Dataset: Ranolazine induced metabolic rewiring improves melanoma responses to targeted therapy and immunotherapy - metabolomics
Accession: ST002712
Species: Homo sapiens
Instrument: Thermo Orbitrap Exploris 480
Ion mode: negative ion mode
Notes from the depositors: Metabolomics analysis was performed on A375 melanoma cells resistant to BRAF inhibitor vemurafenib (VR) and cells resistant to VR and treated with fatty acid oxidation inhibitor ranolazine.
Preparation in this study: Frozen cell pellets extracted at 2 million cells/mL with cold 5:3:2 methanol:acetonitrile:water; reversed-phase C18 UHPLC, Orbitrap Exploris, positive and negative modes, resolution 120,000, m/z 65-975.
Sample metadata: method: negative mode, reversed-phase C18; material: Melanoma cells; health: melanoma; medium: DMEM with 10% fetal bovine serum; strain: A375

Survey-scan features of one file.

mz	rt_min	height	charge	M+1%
762.506	2.25	3.8e5	1	59
701.594	2.25	3.6e5	1	63
579.412	2.25	3.0e5	-	-
645.532	2.25	2.8e5	1	51
579.357	2.25	2.6e5	-	-
97.328	2.25	2.3e5	-	-
239.126	2.25	2.2e5	-	-
537.310	2.25	2.0e5	-	-
597.368	2.25	1.9e5	-	-
741.527	2.25	1.8e5	-	-
839.563	2.25	1.7e5	-	-
618.485	2.25	1.2e5	-	-
450.257	2.25	1.2e5	-	-
815.564	2.25	1.1e5	-	-
393.313	2.25	1.0e5	-	-
137.892	2.25	1.0e5	-	-
736.492	2.25	9.2e4	-	-
612.386	2.25	9.2e4	-	-
513.238	2.25	8.6e4	-	-
393.296	2.25	7.9e4	-	-
800.545	2.25	7.6e4	-	-
752.523	2.25	7.0e4	-	-
913.581	2.25	6.7e4	-	-
367.270	2.25	6.3e4	-	-
404.151	2.25	5.9e4	-	-
843.519	2.26	4.5e5	-	-
805.486	2.26	3.2e5	1	48
762.456	2.26	2.1e5	-	-
368.219	2.26	1.6e5	-	-
688.581	2.26	1.6e5	-	-
789.528	2.26	1.3e5	-	-
267.197	2.26	1.3e5	-	-
297.280	2.26	1.1e5	-	-
589.337	2.26	1.0e5	-	-
329.155	2.26	8.0e4	-	-
495.318	2.26	6.3e4	-	-
231.087	2.26	5.7e4	-	-
383.280	2.26	2.4e5	-	-
427.182	2.26	2.2e5	-	-
893.519	2.26	1.1e5	-	-
93.824	2.26	9.0e4	-	-
791.543	2.26	9.0e4	-	-
762.538	2.26	8.2e4	-	-
373.278	2.26	6.5e4	-	-
802.561	2.27	8.4e4	-	-
295.228	2.27	5.4e5	1	15
844.522	2.27	3.1e5	1	38
287.223	2.27	2.6e5	-	-
455.277	2.27	8.4e4	-	-
379.226	2.27	7.6e4	-	-
327.254	2.28	3.5e5	-	-
243.197	2.28	1.7e5	-	-
759.501	2.28	9.1e4	-	-
406.289	2.28	7.6e4	-	-
452.294	2.28	7.4e4	-	-
115.004	2.28	7.3e4	-	-
85.030	2.28	7.1e4	-	-
129.976	2.28	7.0e4	-	-
125.900	2.28	5.3e4	-	-
319.228	2.29	6.8e5	1	27
392.309	2.29	4.7e5	-	-
375.309	2.29	1.5e5	-	-
809.516	2.29	9.0e4	-	-
97.947	2.29	8.3e4	-	-
677.449	2.29	8.3e4	-	-
99.020	2.29	7.9e4	-	-
339.254	2.29	7.4e4	-	-
158.127	2.29	7.1e4	-	-
500.278	2.29	4.0e5	1	26
389.322	2.29	3.8e5	-	-
793.503	2.29	3.2e5	1	41
740.524	2.29	3.2e5	-	-
241.181	2.29	2.2e5	-	-
527.253	2.29	1.7e5	-	-
375.279	2.29	1.7e5	-	-
613.032	2.29	1.7e5	-	-
342.173	2.29	1.2e5	-	-
472.258	2.29	1.1e5	-	-
599.508	2.29	1.0e5	-	-
343.177	2.29	7.7e4	-	-
168.989	2.29	7.1e4	-	-
309.174	2.29	6.8e4	-	-
456.263	2.29	5.6e4	-	-
831.503	2.29	6.9e5	1	50
399.275	2.29	2.8e5	-	-
344.271	2.29	8.7e4	-	-
786.673	2.29	7.9e4	-	-
137.987	2.29	5.9e4	-	-
221.155	2.30	4.3e5	-	-
286.944	2.30	2.1e5	-	-
288.941	2.30	1.8e5	-	-
134.865	2.30	7.4e4	-	-
129.092	2.30	7.0e4	-	-
429.244	2.30	5.8e4	-	-
345.243	2.30	5.6e5	1	27
766.531	2.30	1.2e5	-	-
526.203	2.30	1.2e5	-	-
485.271	2.30	7.2e4	-	-
98.025	2.30	7.1e4	-	-
84.009	2.30	7.0e4	-	-
539.326	2.30	7.0e4	-	-
739.512	2.31	2.0e5	-	-
424.310	2.31	1.0e5	-	-
395.239	2.31	7.7e4	-	-
761.554	2.31	6.0e4	-	-
315.254	2.31	5.4e4	-	-
680.478	2.31	8.0e4	-	-
843.500	2.31	5.8e4	-	-
433.344	2.32	1.0e5	-	-
470.286	2.32	8.8e4	-	-
197.155	2.32	7.6e4	-	-
743.487	2.32	6.4e4	-	-
743.523	2.32	6.0e4	-	-
758.579	2.32	1.9e5	-	-
615.360	2.32	1.7e5	-	-
379.147	2.32	1.2e5	-	-
736.492	2.32	1.0e5	-	-
80.917	2.32	8.8e4	-	-
418.271	2.32	8.0e4	-	-
406.308	2.32	7.9e4	-	-
806.496	2.32	6.6e4	-	-
481.302	2.32	6.6e4	-	-
186.114	2.32	5.6e4	-	-
933.550	2.33	1.9e5	1	54
114.020	2.33	1.5e5	-	-
146.966	2.33	1.0e5	-	-
187.098	2.33	9.4e4	-	-
103.040	2.33	8.2e4	-	-
281.212	2.33	6.4e4	-	-
389.292	2.33	5.8e5	-	-
299.150	2.33	7.8e4	-	-
199.098	2.33	5.7e4	-	-
444.245	2.33	3.2e5	-	-
341.270	2.33	1.9e5	-	-
552.273	2.33	1.3e5	-	-
449.312	2.33	1.3e5	-	-
435.296	2.33	1.1e5	-	-
769.503	2.33	1.1e5	-	-
590.268	2.33	1.0e5	-	-
379.244	2.33	8.0e4	-	-
273.098	2.33	6.6e4	-	-
267.197	2.33	6.4e4	-	-
100.838	2.33	5.4e4	-	-
422.258	2.33	5.4e4	-	-
515.450	2.34	4.1e5	1	31
491.359	2.34	2.1e5	-	-
143.991	2.34	1.5e5	-	-
247.170	2.34	1.3e5	-	-
355.249	2.34	1.3e5	-	-
759.582	2.34	1.0e5	-	-
301.239	2.34	9.9e4	-	-
257.103	2.34	7.6e4	-	-
119.947	2.34	7.1e4	-	-
627.539	2.34	6.3e4	-	-
229.145	2.34	6.1e4	-	-
547.422	2.34	5.7e4	-	-
85.030	2.34	5.6e4	-	-
319.213	2.34	3.4e5	-	-
436.292	2.34	1.5e5	-	-
669.299	2.34	7.9e4	-	-
419.302	2.35	4.1e5	1	30
409.273	2.35	3.7e5	1	25
426.188	2.35	2.4e5	-	-
309.184	2.35	1.6e5	-	-
411.234	2.35	1.5e5	-	-
846.539	2.35	1.4e5	-	-
187.061	2.35	9.4e4	-	-
389.336	2.35	9.0e4	-	-
91.058	2.35	8.6e4	-	-
551.362	2.35	7.2e4	-	-
200.986	2.35	7.1e4	-	-
344.170	2.35	7.1e4	-	-
345.168	2.35	6.3e4	-	-
365.246	2.35	5.7e4	-	-
455.277	2.35	5.3e4	-	-
445.239	2.35	5.7e5	1	22
614.358	2.35	3.5e5	-	-
342.178	2.35	3.5e5	-	-
788.525	2.35	2.6e5	-	-
526.294	2.35	1.8e5	-	-
375.310	2.35	1.2e5	-	-
734.535	2.35	1.1e5	-	-
325.257	2.35	7.6e4	-	-
99.009	2.35	6.5e4	-	-
257.139	2.35	5.9e4	-	-
786.506	2.35	5.5e4	-	-
611.384	2.36	2.0e5	-	-
194.906	2.36	8.8e4	-	-
744.563	2.36	8.7e4	-	-
525.201	2.36	3.1e5	-	-
871.552	2.36	2.2e5	-	-
283.228	2.36	2.0e5	-	-
418.344	2.36	2.0e5	-	-
864.569	2.36	1.6e5	-	-
217.854	2.36	9.3e4	-	-
618.485	2.36	8.5e4	-	-
390.329	2.36	7.0e4	-	-
133.992	2.36	5.9e4	-	-
641.090	2.36	5.2e4	-	-
417.286	2.37	6.5e5	1	33
434.276	2.37	2.4e5	-	-
409.254	2.37	2.3e5	-	-
752.524	2.37	1.2e5	-	-
802.562	2.37	7.7e4	-	-
308.198	2.37	5.9e4	-	-
403.270	2.37	2.2e5	-	-
157.051	2.37	2.0e5	-	-
159.067	2.37	1.7e5	-	-
173.082	2.37	1.0e5	-	-
185.082	2.37	9.5e4	-	-
406.263	2.37	6.0e4	-	-
95.280	2.38	2.9e5	-	-
285.244	2.38	1.6e5	-	-
678.553	2.38	8.8e4	-	-
281.249	2.38	8.5e4	-	-
761.448	2.38	8.0e4	-	-
845.516	2.38	4.6e5	1	53
98.282	2.38	3.9e5	-	-
863.565	2.38	3.5e5	-	-
389.296	2.38	2.8e5	-	-
699.497	2.38	1.9e5	-	-
427.306	2.38	1.4e5	-	-
413.291	2.38	1.3e5	-	-
411.269	2.38	1.3e5	-	-
381.260	2.38	9.4e4	-	-
430.216	2.38	8.8e4	-	-
149.995	2.38	7.7e4	-	-
847.537	2.38	7.2e4	-	-
594.881	2.38	7.1e4	-	-
614.563	2.38	6.4e4	-	-
168.034	2.38	5.1e4	-	-
845.536	2.38	2.4e5	-	-
674.485	2.38	2.2e5	-	-
392.284	2.38	1.8e5	-	-
129.019	2.38	1.3e5	-	-
327.254	2.39	2.3e5	-	-
401.141	2.39	1.6e5	-	-
137.941	2.39	1.0e5	-	-
126.965	2.39	7.5e4	-	-
231.087	2.39	7.4e4	-	-
84.028	2.39	6.7e4	-	-
95.392	2.39	3.3e5	-	-
645.450	2.39	1.9e5	-	-
884.583	2.39	1.3e5	-	-
137.987	2.39	1.2e5	-	-
538.377	2.39	1.1e5	-	-
221.135	2.39	8.5e4	-	-
407.283	2.39	6.2e4	-	-
95.503	2.39	5.8e4	-	-
98.394	2.40	3.6e5	-	-
342.173	2.40	2.0e5	-	-
220.886	2.40	1.6e5	-	-
767.487	2.40	1.6e5	-	-
528.273	2.40	1.3e5	-	-
647.466	2.40	1.3e5	-	-
700.500	2.40	9.5e4	-	-
965.537	2.40	9.5e4	-	-
311.259	2.40	9.4e4	-	-
680.478	2.40	9.2e4	-	-
100.934	2.40	9.1e4	-	-
182.989	2.40	8.5e4	-	-
392.291	2.40	8.2e4	-	-
721.482	2.40	7.8e4	-	-
409.262	2.40	7.1e4	-	-
365.273	2.40	7.0e4	-	-
536.406	2.40	5.6e4	-	-
795.518	2.40	6.2e5	1	42
227.399	2.40	5.6e5	-	-
368.193	2.40	1.5e5	-	-
778.559	2.40	1.3e5	-	-
200.986	2.40	1.3e5	-	-
168.989	2.40	1.0e5	-	-
372.161	2.40	8.9e4	-	-
599.508	2.40	7.7e4	-	-
297.280	2.40	7.3e4	-	-
801.566	2.40	6.7e4	-	-
277.184	2.40	6.4e4	-	-
398.258	2.40	6.0e4	-	-
429.213	2.42	5.4e5	-	-
749.534	2.42	4.2e5	1	42
86.173	2.42	2.3e5	-	-
507.191	2.42	1.7e5	-	-
298.156	2.42	1.6e5	-	-
211.170	2.42	1.0e5	-	-
86.284	2.42	9.4e4	-	-
719.487	2.42	8.7e4	-	-
786.673	2.42	7.0e4	-	-
450.271	2.42	6.6e4	-	-
227.401	2.42	5.5e5	-	-
315.254	2.42	2.3e5	-	-
838.559	2.42	1.6e5	-	-
97.328	2.42	1.4e5	-	-
619.435	2.42	1.4e5	-	-
101.062	2.42	1.2e5	-	-
743.524	2.42	1.1e5	-	-
325.178	2.42	6.8e4	-	-
791.545	2.42	6.2e4	-	-
285.207	2.42	6.1e4	-	-
521.397	2.42	5.8e4	-	-
407.257	2.42	6.3e5	1	22
299.223	2.42	1.8e5	-	-
375.278	2.42	9.6e4	-	-
760.947	2.42	5.6e4	-	-
201.957	2.42	5.2e4	-	-
127.040	2.43	9.2e4	-	-
614.562	2.43	5.9e4	-	-
248.582	2.43	5.4e4	-	-
691.456	2.43	4.3e5	1	38
895.534	2.43	3.7e5	1	50
138.971	2.43	1.9e5	-	-
359.244	2.43	1.1e5	-	-
101.062	2.43	1.1e5	-	-
249.186	2.44	1.1e5	-	-
345.168	2.44	9.7e4	-	-
112.955	2.44	6.8e4	-	-
505.375	2.44	4.1e5	1	29
673.563	2.44	1.2e5	-	-
607.443	2.44	1.1e5	-	-
512.290	2.44	6.3e4	-	-
118.918	2.44	6.2e4	-	-
299.259	2.45	5.4e5	1	23
388.155	2.45	2.1e5	1	38
281.173	2.45	8.4e4	-	-
425.327	2.45	7.2e4	-	-
345.228	2.45	1.6e5	-	-
761.954	2.45	1.0e5	-	-
466.310	2.45	8.8e4	-	-
367.271	2.45	8.7e4	-	-
387.327	2.45	8.5e4	-	-
89.723	2.45	6.7e4	-	-
487.268	2.45	5.4e4	-	-
317.197	2.46	7.0e5	1	11
331.213	2.46	4.8e5	1	19
439.247	2.46	1.2e5	-	-
119.947	2.46	7.9e4	-	-
119.035	2.46	7.6e4	-	-
160.911	2.46	5.2e4	-	-
71.014	2.46	1.9e5	-	-
97.328	2.46	1.6e5	-	-
403.270	2.46	1.4e5	-	-
145.051	2.46	1.3e5	-	-
557.333	2.46	1.3e5	-	-
463.291	2.46	1.1e5	-	-
389.288	2.46	1.0e5	-	-
405.286	2.46	9.8e4	-	-
466.266	2.46	7.4e4	-	-
273.134	2.46	6.2e4	-	-
455.277	2.46	5.2e4	-	-
87.045	2.46	5.2e4	-	-
173.082	2.47	9.2e4	-	-
526.203	2.47	8.4e4	-	-
627.539	2.47	7.5e4	-	-
182.989	2.47	7.3e4	-	-
185.082	2.47	6.7e4	-	-
277.051	2.47	6.5e4	-	-
724.520	2.47	6.4e4	-	-
201.077	2.47	6.1e4	-	-
554.289	2.47	5.5e4	-	-
129.092	2.47	1.5e5	-	-
501.366	2.47	8.3e4	-	-
449.276	2.47	7.4e4	-	-
390.329	2.47	6.2e4	-	-
366.222	2.48	5.5e5	-	-
717.471	2.48	4.7e5	1	34
771.519	2.48	4.4e5	1	41
92.614	2.48	3.8e5	-	-
533.352	2.48	3.2e5	-	-
329.288	2.48	3.1e5	-	-
745.503	2.48	1.5e5	-	-
389.331	2.48	1.3e5	-	-
92.725	2.48	1.3e5	-	-
131.035	2.48	1.1e5	-	-
375.277	2.48	9.9e4	-	-
137.892	2.48	9.9e4	-	-
743.523	2.48	9.7e4	-	-
146.966	2.48	9.6e4	-	-
935.565	2.48	9.4e4	-	-
103.040	2.48	8.8e4	-	-
85.029	2.48	8.6e4	-	-
393.313	2.48	8.2e4	-	-
586.532	2.48	7.3e4	-	-
450.297	2.48	7.2e4	-	-
285.083	2.48	6.7e4	-	-
279.127	2.48	6.2e4	-	-
343.177	2.48	5.8e4	-	-
419.152	2.48	5.1e4	-	-
245.103	2.48	1.6e5	-	-
599.508	2.49	9.0e4	-	-
785.670	2.49	7.9e4	-	-
269.212	2.49	4.6e5	-	-
369.301	2.49	2.2e5	-	-
143.108	2.49	1.9e5	-	-
341.270	2.49	1.9e5	-	-
555.481	2.49	1.1e5	-	-
426.188	2.50	1.3e5	-	-
743.487	2.50	3.3e5	-	-
361.260	2.51	4.2e5	-	-
225.186	2.51	3.4e5	-	-
95.504	2.51	3.2e5	-	-
173.046	2.51	3.2e5	-	-
